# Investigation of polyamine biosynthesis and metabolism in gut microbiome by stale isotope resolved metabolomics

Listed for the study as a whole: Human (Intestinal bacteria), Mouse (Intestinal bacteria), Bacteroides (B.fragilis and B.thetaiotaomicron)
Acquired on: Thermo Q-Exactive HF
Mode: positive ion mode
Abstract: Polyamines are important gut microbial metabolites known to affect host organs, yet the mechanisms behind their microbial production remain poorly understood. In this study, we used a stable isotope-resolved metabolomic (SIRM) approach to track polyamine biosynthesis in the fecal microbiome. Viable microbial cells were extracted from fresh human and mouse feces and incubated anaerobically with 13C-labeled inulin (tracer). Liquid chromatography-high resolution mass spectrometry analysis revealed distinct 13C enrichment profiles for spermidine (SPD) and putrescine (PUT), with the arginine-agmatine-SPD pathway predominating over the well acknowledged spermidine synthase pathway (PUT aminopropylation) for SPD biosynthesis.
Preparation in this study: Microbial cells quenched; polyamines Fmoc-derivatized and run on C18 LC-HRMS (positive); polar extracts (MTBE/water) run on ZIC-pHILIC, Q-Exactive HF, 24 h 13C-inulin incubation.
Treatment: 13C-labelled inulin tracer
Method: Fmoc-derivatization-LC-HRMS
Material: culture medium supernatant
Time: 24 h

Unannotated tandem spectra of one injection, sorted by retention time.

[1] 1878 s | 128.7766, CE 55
72.893 -- 100
68.788 -- 93
64.687 -- 75

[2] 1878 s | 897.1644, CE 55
711.294 -- 100
119.104 -- 85
526.111 -- 82
789.203 -- 81
102.115 -- 80
208.997 -- 76

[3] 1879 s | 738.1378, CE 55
63.351 -- 100
59.001 -- 94
154.472 -- 94
56.394 -- 82

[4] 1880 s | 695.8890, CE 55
562.165 -- 100
535.327 -- 95
407.362 -- 94
116.838 -- 90
97.083 -- 79

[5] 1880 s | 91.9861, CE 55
83.361 -- 100
64.233 -- 96
55.042 -- 86

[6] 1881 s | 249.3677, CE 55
181.866 -- 100
115.075 -- 95
218.909 -- 89
116.942 -- 80

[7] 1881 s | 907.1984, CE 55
191.803 -- 100
135.898 -- 93
520.087 -- 92
318.111 -- 90

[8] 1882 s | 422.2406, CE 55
94.424 -- 100
347.631 -- 91
61.423 -- 90
157.423 -- 84
77.163 -- 84
68.111 -- 84
80.356 -- 83

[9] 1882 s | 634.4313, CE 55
549.897 -- 100
343.214 -- 95
203.021 -- 86
498.284 -- 86
169.810 -- 83
247.101 -- 80
101.936 -- 79
466.959 -- 77
98.880 -- 69
59.030 -- 68

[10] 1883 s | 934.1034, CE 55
500.494 -- 100
147.876 -- 92
352.804 -- 92
273.011 -- 85
614.498 -- 83
509.453 -- 82

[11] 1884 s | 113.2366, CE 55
58.675 -- 100
78.111 -- 77
71.040 -- 74
51.332 -- 71
82.040 -- 67
61.748 -- 66
52.413 -- 65

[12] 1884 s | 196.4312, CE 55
93.120 -- 100
70.617 -- 85
51.693 -- 82
56.370 -- 81
69.914 -- 79

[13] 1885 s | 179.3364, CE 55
125.532 -- 100
76.159 -- 97
84.666 -- 90

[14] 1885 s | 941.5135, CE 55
417.237 -- 100
562.530 -- 91
224.180 -- 87
224.025 -- 82
173.065 -- 76

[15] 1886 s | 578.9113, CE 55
535.426 -- 100
61.534 -- 99
70.142 -- 98
117.391 -- 95
149.559 -- 91
234.503 -- 87
190.020 -- 84

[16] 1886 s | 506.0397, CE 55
90.795 -- 100
226.011 -- 87
63.419 -- 83
130.250 -- 83
101.942 -- 77
84.776 -- 76
64.453 -- 76
99.281 -- 75
74.145 -- 74
78.247 -- 72

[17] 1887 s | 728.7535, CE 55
140.234 -- 100
257.749 -- 96
106.854 -- 87
143.149 -- 83
73.709 -- 81
59.597 -- 73

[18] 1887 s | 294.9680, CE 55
96.339 -- 100
207.314 -- 95
77.196 -- 88
66.712 -- 85
202.121 -- 84
101.689 -- 83
91.196 -- 81
113.122 -- 75

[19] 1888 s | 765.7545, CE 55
684.546 -- 100
661.377 -- 79
288.245 -- 75
248.314 -- 72
314.346 -- 71
91.016 -- 64
66.898 -- 61

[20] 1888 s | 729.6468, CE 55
378.743 -- 100
178.846 -- 81
283.757 -- 80
116.961 -- 68
51.949 -- 52

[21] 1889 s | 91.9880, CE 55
84.792 -- 100
57.863 -- 100
53.699 -- 91
75.407 -- 89
55.586 -- 84
54.819 -- 84
55.891 -- 80

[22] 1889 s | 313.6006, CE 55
216.107 -- 100
58.827 -- 93
53.861 -- 90
61.664 -- 68

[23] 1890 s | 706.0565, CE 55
190.655 -- 100
101.467 -- 97
90.691 -- 88
119.020 -- 83
176.468 -- 82
79.678 -- 75
74.782 -- 75

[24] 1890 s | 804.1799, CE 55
660.033 -- 100
595.863 -- 87
438.474 -- 87
264.282 -- 82
402.666 -- 77
507.971 -- 75
194.041 -- 68

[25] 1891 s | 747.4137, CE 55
371.220 -- 100
511.102 -- 82
255.753 -- 82
160.170 -- 72
86.069 -- 72

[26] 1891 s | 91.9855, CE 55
67.401 -- 100
82.896 -- 89
70.712 -- 86
58.790 -- 74

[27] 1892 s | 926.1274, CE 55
710.447 -- 100
836.430 -- 96
554.007 -- 92
657.343 -- 92
224.766 -- 82
71.000 -- 78
69.920 -- 64

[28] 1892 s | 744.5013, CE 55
472.673 -- 100
129.071 -- 85
179.965 -- 82
66.910 -- 78
53.003 -- 77
60.092 -- 68

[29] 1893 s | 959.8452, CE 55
396.851 -- 100
310.247 -- 100
402.970 -- 99
94.952 -- 94
317.365 -- 93

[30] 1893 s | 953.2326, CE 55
243.124 -- 100
155.899 -- 93
727.321 -- 90
153.195 -- 87
191.195 -- 85
